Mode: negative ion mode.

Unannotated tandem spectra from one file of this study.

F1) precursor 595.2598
```text
(119.050 22)
(125.028 9)
(145.029 17)
(167.037 15)
(177.060 26)
(191.085 17)
(193.022 9)
(197.051 15)
(205.016 17)
(207.032 10)
(209.045 9)
(219.029 11)
(220.044 9)
(235.027 31)
(241.094 12)
(243.071 10)
(255.040 10)
(271.024 9)
(271.070 14)
(282.099 10)
(300.026 18)
(313.073 32)
(325.069 29)
(339.086 9)
(343.081 22)
(355.086 100)
(385.105 81)
(415.088 15)
```

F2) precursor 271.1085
```text
(125.070 15)
(141.061 24)
(148.069 36)
(157.069 30)
(159.057 15)
(169.084 20)
(170.060 38)
(177.059 38)
(183.054 46)
(184.080 26)
(185.075 21)
(186.052 27)
(197.078 30)
(198.047 37)
(207.055 30)
(212.060 100)
(213.091 41)
(227.095 42)
```

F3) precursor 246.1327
```text
(142.263 73)
(146.083 100)
```

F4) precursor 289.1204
```text
(120.046 18)
(131.077 45)
(132.052 33)
(134.067 20)
(139.057 17)
(146.062 19)
(147.052 15)
(169.076 52)
(171.071 17)
(179.035 16)
(184.078 100)
(185.085 22)
(198.061 33)
(198.098 22)
(209.070 20)
(211.827 19)
(212.055 86)
(213.065 52)
(215.085 20)
(223.098 23)
(224.065 20)
(227.084 33)
(242.092 21)
```

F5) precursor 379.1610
```text
(101.019 11)
(113.029 7)
(117.037 9)
(119.054 33)
(125.023 8)
(131.071 8)
(132.021 11)
(133.030 61)
(134.040 47)
(135.046 100)
(145.031 36)
(147.047 20)
(148.061 8)
(149.062 52)
(160.024 10)
(161.026 73)
(175.044 7)
(177.056 19)
(179.039 24)
(183.010 4)
(185.036 4)
(189.096 4)
(201.012 9)
(215.031 15)
(221.050 16)
(245.091 4)
(328.850 5)
(337.842 4)
```

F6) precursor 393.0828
```text
(117.028 28)
(118.045 30)
(119.048 100)
(131.045 10)
(133.029 37)
(134.047 57)
(135.046 56)
(141.035 31)
(145.027 20)
(147.050 13)
(157.030 6)
(160.021 18)
(161.024 33)
(167.038 4)
(172.088 6)
(174.046 5)
(179.030 7)
(185.026 22)
(199.035 5)
(215.112 4)
(242.072 6)
```

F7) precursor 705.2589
```text
(119.051 35)
(129.019 22)
(141.010 5)
(145.029 25)
(159.045 9)
(161.064 13)
(163.041 56)
(177.050 10)
(185.021 18)
(187.043 5)
(195.051 100)
(199.035 12)
(205.051 20)
(227.029 14)
(235.060 5)
(341.092 7)
(345.060 6)
(363.063 9)
(363.103 6)
```

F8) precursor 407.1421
```text
(119.051 18)
(121.035 10)
(122.041 4)
(134.037 38)
(136.016 79)
(145.030 19)
(149.029 100)
(150.046 18)
(151.043 15)
(153.023 5)
(160.046 5)
(165.048 9)
(196.953 6)
(200.079 5)
(202.060 4)
(225.061 8)
(240.045 4)
(241.057 14)
(243.065 6)
(250.078 5)
(251.046 4)
(255.064 8)
(276.085 5)
(285.093 11)
(288.095 6)
(319.074 8)
```

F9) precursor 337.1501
```text
(117.038 47)
(119.047 100)
(129.020 8)
(132.064 4)
(133.064 21)
(145.030 54)
(152.016 6)
(163.038 36)
(171.064 4)
(195.057 12)
```

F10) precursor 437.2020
```text
(101.036 11)
(108.021 25)
(117.036 14)
(119.050 100)
(123.030 33)
(133.073 19)
(134.041 90)
(135.039 11)
(137.035 11)
(141.071 11)
(145.033 33)
(149.033 17)
(150.031 30)
(151.011 80)
(159.961 13)
(163.044 48)
(165.020 18)
(173.057 15)
(175.050 27)
(180.043 13)
(183.038 17)
(185.020 20)
(209.069 22)
(230.096 15)
(241.000 11)
(243.857 16)
(257.078 11)
(271.084 19)
```

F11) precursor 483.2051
```text
(101.028 5)
(113.024 14)
(117.035 20)
(119.048 94)
(121.066 6)
(122.048 5)
(125.024 11)
(128.039 11)
(130.945 12)
(134.043 100)
(145.031 43)
(149.064 5)
(159.900 5)
(161.061 12)
(163.046 50)
(174.029 6)
(175.098 6)
(178.026 16)
(185.030 16)
(193.056 28)
(199.056 7)
(201.069 5)
(221.081 8)
(228.104 7)
(242.085 5)
(268.932 13)
(274.148 20)
(275.973 12)
```

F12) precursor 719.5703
```text
(101.026 53)
(113.025 100)
(125.024 11)
(131.037 9)
(143.033 6)
(155.035 5)
(161.048 4)
(225.171 13)
(255.233 6)
(308.294 12)
(457.326 10)
(473.362 6)
(473.378 8)
(515.384 5)
(677.504 15)
```

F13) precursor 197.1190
```text
(184.499 100)
```

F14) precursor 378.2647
```text
(102.060 26)
(102.085 38)
(103.963 10)
(105.057 13)
(121.105 7)
(172.212 12)
(175.883 10)
(200.208 8)
(239.787 28)
(250.209 10)
(252.174 10)
(256.721 8)
(258.078 8)
(272.177 9)
(277.191 100)
(285.726 8)
(292.209 6)
(335.926 13)
(340.262 7)
(348.337 13)
(367.651 11)
```

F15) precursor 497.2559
```text
(125.097 7)
(126.102 7)
(150.117 4)
(152.998 58)
(167.012 4)
(187.096 9)
(197.196 79)
(201.111 6)
(223.208 100)
(224.208 12)
(225.164 7)
(225.221 58)
(243.153 11)
(251.205 15)
(269.220 19)
(271.228 7)
(291.205 14)
(295.192 9)
(316.172 6)
(370.151 9)
```

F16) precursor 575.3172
```text
(106.981 22)
(107.018 10)
(113.033 14)
(122.976 15)
(125.025 20)
(127.037 11)
(134.977 21)
(148.993 65)
(150.917 5)
(152.989 47)
(164.986 36)
(183.007 14)
(187.104 9)
(206.999 38)
(225.008 100)
(227.005 7)
(243.025 21)
(277.219 61)
(299.051 25)
(356.181 12)
(408.277 8)
```

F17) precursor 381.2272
```text
(123.016 100)
(181.129 46)
(183.133 83)
(201.095 44)
(205.125 47)
(233.122 44)
(265.100 26)
(293.226 77)
```

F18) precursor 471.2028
```text
(109.034 4)
(121.028 8)
(135.044 39)
(149.026 18)
(164.046 8)
(201.069 5)
(227.077 21)
(229.054 8)
(243.066 5)
(253.051 19)
(256.042 23)
(271.061 100)
(286.083 19)
(301.115 13)
```

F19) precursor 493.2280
```text
(121.031 100)
(149.021 15)
(150.035 24)
(153.067 25)
(165.048 11)
(183.141 19)
(184.149 23)
(197.189 53)
(223.223 15)
(225.221 17)
(239.126 11)
(251.203 14)
(270.951 17)
(272.077 24)
(283.068 16)
(285.075 50)
(293.052 16)
(293.212 21)
(313.259 13)
(342.106 20)
```

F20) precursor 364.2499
```text
(158.446 79)
(173.344 100)
(252.744 66)
(278.496 87)
```

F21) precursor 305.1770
```text
(121.068 47)
(123.052 41)
(145.072 100)
(147.047 51)
(161.097 69)
(231.147 61)
```

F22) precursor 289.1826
```text
(177.107 100)
```

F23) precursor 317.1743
```text
(109.032 97)
(201.161 100)
```

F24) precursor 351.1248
```text
(101.010 16)
(108.027 58)
(111.019 36)
(119.049 59)
(127.077 100)
(132.022 81)
(133.033 10)
(134.038 19)
(136.080 31)
(136.877 23)
(152.010 59)
(153.008 29)
(159.955 18)
(163.040 11)
(164.067 11)
(176.033 11)
(184.996 19)
(212.080 16)
(228.053 16)
(307.170 14)
```

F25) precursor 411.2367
```text
(151.011 32)
(195.144 59)
(206.135 33)
(223.145 100)
```

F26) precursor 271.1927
```text
(118.867 100)
(121.515 98)
(126.475 56)
(149.257 56)
(205.643 81)
(227.042 80)
```

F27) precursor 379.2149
```text
(136.055 97)
(140.112 46)
(147.082 50)
(171.108 100)
(178.102 69)
(191.079 27)
(193.092 61)
(297.197 83)
(299.275 78)
```

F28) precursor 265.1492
```text
(119.119 27)
(130.996 45)
(140.997 38)
(146.977 54)
(151.161 82)
(154.117 69)
(163.860 54)
(166.053 49)
(171.047 31)
(183.187 28)
(184.797 31)
(185.199 23)
(195.046 50)
(198.156 58)
(202.818 93)
(209.974 49)
(219.281 100)
(221.092 36)
(240.106 48)
(242.188 39)
(242.296 42)
(250.858 35)
(258.891 37)
```

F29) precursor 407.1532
```text
(109.032 12)
(119.052 55)
(122.036 13)
(125.032 100)
(131.076 15)
(134.033 20)
(136.016 39)
(147.044 10)
(149.022 70)
(150.003 84)
(150.041 35)
(151.038 11)
(155.966 16)
(160.042 63)
(165.058 20)
(168.824 13)
(173.043 14)
(177.031 11)
(188.080 14)
(190.048 21)
(191.085 12)
(194.053 10)
(202.091 12)
(222.024 11)
(245.104 14)
(269.068 13)
(271.005 19)
(398.154 13)
```

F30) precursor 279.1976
```text
(238.465 80)
(244.728 100)
```
